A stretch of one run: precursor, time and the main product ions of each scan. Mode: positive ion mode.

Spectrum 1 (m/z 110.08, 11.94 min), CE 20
(82.06,100)

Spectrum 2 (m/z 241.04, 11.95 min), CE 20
(120.02,100) (151.99,90) (74.03,77) (122.03,48) (74.01,25) (241.04,23)

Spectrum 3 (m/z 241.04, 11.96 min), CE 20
(120.02,100) (151.99,79) (74.03,74) (122.03,31) (74.01,21) (241.04,17)

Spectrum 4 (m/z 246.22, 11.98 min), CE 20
(246.21,100)

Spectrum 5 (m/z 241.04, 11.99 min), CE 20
(120.02,100) (74.03,63) (151.99,59) (74.01,44) (122.03,39) (241.04,21) (153.99,10)

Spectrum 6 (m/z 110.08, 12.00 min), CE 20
(83.06,100) (82.06,84) (110.08,75)

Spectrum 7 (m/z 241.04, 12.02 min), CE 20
(120.02,100) (74.03,83) (151.99,74) (122.03,49) (74.01,39) (241.04,23) (154.00,9) (195.03,7)

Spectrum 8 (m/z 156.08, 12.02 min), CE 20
(110.08,100) (83.06,25) (93.05,10) (82.06,9) (156.08,9) (95.06,8) (111.08,6) (98.98,4)

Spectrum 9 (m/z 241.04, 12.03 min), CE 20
(120.02,100) (74.03,74) (151.99,62) (122.03,46) (74.01,33) (241.04,14) (195.03,6) (121.02,6) (153.99,6)

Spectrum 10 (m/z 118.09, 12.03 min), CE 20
(118.09,100)

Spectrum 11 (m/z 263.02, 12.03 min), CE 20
(263.02,100)

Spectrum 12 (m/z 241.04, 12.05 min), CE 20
(120.02,100) (74.03,68) (151.99,55) (122.03,36) (74.01,27) (241.04,17) (195.03,8) (92.02,6) (121.02,5)

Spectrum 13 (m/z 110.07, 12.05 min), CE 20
(83.06,100)

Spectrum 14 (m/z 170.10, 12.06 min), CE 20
(124.09,100) (109.08,35) (170.10,32) (96.07,26)

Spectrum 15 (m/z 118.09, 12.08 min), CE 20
(118.09,100) (72.08,27)

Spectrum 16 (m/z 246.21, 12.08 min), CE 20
(246.21,100) (81.07,21)

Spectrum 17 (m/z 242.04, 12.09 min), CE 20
(120.02,100) (74.03,78) (151.99,73) (122.03,41) (74.01,32) (195.03,9) (153.99,8) (121.02,8)

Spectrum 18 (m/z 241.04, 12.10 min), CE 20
(120.02,100) (74.03,79) (151.99,65) (122.03,39) (74.01,25) (241.04,16) (153.99,8) (122.01,8) (195.03,7)

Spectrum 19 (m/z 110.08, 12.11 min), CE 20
(110.08,100) (82.06,62) (83.06,60)

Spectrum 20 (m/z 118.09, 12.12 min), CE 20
(118.09,100)

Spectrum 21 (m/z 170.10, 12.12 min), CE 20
(124.09,100) (96.07,37)

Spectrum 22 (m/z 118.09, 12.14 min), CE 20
(118.09,100)

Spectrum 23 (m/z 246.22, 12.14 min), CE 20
(246.21,100) (88.08,31) (70.07,29)

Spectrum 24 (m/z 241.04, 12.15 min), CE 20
(120.02,100) (74.03,73) (151.99,71) (122.03,45) (74.01,39) (241.04,25)

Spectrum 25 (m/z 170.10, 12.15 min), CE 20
(124.09,100) (96.07,50) (170.10,32)

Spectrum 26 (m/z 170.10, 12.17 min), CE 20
(124.09,100) (96.07,54)

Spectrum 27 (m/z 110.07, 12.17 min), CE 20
(110.08,100)

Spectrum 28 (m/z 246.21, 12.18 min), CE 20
(246.21,100) (88.08,23)

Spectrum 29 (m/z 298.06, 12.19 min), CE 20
(177.04,100) (130.05,84)

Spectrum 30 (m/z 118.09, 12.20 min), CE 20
(118.09,100)

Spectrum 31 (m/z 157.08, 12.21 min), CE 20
(110.08,100) (83.06,19) (93.05,13) (82.06,9) (95.06,8) (111.08,6) (81.05,3) (111.06,3)

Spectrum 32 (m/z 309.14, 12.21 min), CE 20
(156.08,100) (273.11,39) (110.08,35)

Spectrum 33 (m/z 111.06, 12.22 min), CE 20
(82.06,100) (83.06,95)

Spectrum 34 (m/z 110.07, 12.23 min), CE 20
(110.08,100) (82.06,99)

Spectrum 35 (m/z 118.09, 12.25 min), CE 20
(118.09,100)

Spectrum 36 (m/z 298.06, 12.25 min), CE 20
(130.06,100) (177.04,99) (298.06,81) (122.03,77)

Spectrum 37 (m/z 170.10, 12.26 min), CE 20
(124.09,100) (170.10,39) (96.07,37) (109.08,29)

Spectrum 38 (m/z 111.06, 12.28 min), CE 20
(82.06,100) (83.06,94)

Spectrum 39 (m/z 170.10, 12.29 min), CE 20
(124.09,100) (96.07,83) (109.08,37) (170.10,36)

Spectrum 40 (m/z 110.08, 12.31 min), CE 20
(82.06,100)

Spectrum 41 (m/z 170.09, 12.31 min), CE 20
(96.07,100) (124.09,99) (170.10,74) (109.08,53) (95.06,43)

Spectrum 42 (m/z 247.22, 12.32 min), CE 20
(246.21,100)

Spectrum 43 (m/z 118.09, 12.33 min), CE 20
(118.09,100)

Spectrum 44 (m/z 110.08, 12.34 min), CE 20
(82.06,100) (110.08,73)

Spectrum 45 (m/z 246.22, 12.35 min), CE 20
(246.21,100)

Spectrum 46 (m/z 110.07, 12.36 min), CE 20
(83.06,100) (82.06,53)

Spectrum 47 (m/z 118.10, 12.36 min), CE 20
(118.09,100)

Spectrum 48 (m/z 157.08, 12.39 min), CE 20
(110.08,100) (83.06,18) (93.05,11) (82.06,9) (95.06,7) (111.08,6) (98.98,3) (68.05,3) (111.06,2)

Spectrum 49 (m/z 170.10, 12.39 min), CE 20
(96.07,100) (124.09,86)

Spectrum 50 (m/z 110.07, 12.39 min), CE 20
(82.06,100) (83.06,49)

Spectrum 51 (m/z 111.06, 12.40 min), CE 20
(111.06,100) (82.06,88)

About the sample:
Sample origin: Homo sapiens
Mass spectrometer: Bruker Impact II QqTOF
Clinical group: compensated NAFLD-related cirrhosis
Material: serum
Method: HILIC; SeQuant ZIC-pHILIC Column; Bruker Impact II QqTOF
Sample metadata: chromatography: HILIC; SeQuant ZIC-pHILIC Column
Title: Cirrhosis-related metabolomics study
Accession: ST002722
